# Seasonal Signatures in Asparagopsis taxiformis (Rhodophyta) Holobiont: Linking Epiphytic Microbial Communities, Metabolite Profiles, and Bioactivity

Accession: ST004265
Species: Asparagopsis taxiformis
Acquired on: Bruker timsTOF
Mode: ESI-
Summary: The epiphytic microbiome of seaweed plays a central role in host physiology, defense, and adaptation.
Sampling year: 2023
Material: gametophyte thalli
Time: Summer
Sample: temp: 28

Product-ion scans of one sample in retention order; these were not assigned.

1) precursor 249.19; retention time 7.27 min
strong (>30%): 188.94

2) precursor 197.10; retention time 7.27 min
strong (>30%): 182.07 197.10

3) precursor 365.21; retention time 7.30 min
strong (>30%): 219.08 265.16 305.20 305.22

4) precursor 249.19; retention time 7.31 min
strong (>30%): 162.96

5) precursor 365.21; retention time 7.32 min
strong (>30%): 180.07 248.13 265.16 365.21
medium (5-30%): 290.17

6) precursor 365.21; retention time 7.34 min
strong (>30%): 248.13 265.16 305.20 365.21
medium (5-30%): 180.07 266.16

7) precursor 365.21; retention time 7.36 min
strong (>30%): 180.07 219.09 248.13 265.16 305.20 365.21

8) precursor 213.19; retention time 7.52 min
strong (>30%): 213.19

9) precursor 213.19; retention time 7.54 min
strong (>30%): 213.19

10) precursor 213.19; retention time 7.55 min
strong (>30%): 133.93 213.19

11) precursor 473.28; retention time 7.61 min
strong (>30%): 473.28

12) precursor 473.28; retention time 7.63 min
strong (>30%): 473.28
medium (5-30%): 473.26

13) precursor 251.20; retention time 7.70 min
strong (>30%): 162.96 188.94 251.20

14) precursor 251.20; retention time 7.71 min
strong (>30%): 251.20

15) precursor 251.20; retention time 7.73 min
strong (>30%): 251.20

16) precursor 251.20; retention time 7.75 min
strong (>30%): 188.94 251.20

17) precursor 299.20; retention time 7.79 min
strong (>30%): 299.20

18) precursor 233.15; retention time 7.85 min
strong (>30%): 233.16

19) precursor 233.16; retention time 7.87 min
strong (>30%): 233.15

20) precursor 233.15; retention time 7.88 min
strong (>30%): 233.16

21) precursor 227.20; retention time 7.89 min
strong (>30%): 227.20
medium (5-30%): 188.94

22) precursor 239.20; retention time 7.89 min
strong (>30%): 221.06 221.07 239.20

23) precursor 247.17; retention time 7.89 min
strong (>30%): 247.17

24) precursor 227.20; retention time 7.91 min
strong (>30%): 227.20

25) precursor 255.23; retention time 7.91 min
strong (>30%): 255.23

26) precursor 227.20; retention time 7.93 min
strong (>30%): 227.20

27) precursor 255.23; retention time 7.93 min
strong (>30%): 255.23

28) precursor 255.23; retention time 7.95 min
strong (>30%): 255.23

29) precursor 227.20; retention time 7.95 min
strong (>30%): 227.20

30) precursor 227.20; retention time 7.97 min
strong (>30%): 227.20
weak (<5%): 132.73

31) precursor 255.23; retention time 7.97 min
strong (>30%): 255.23

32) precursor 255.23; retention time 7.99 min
strong (>30%): 255.23

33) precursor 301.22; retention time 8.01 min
strong (>30%): 135.12 301.21

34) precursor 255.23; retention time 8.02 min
strong (>30%): 255.23
medium (5-30%): 154.95

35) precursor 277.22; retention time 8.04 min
strong (>30%): 277.22

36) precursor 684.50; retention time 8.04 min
strong (>30%): 126.90
medium (5-30%): 286.74
weak (<5%): 240.75

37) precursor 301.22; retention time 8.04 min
strong (>30%): 301.22

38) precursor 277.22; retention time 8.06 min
strong (>30%): 277.22

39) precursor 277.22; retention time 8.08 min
strong (>30%): 277.22
medium (5-30%): 170.84

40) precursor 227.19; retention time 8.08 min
strong (>30%): 227.20
weak (<5%): 224.25

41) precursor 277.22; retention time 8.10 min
strong (>30%): 277.22

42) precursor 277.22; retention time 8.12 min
strong (>30%): 259.21 277.22

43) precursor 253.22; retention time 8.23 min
strong (>30%): 253.22
medium (5-30%): 206.16

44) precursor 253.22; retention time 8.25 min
strong (>30%): 253.22
weak (<5%): 239.51

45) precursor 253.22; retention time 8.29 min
strong (>30%): 253.22
weak (<5%): 240.94 252.91 253.01

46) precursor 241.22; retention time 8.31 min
strong (>30%): 241.22

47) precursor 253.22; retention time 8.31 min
strong (>30%): 253.22
weak (<5%): 119.15

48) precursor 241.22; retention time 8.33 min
strong (>30%): 241.22

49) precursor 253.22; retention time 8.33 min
strong (>30%): 253.22
weak (<5%): 205.59 235.21

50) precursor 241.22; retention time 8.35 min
strong (>30%): 241.22

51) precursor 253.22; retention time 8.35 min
strong (>30%): 253.22
weak (<5%): 206.16 209.79 217.66 253.07
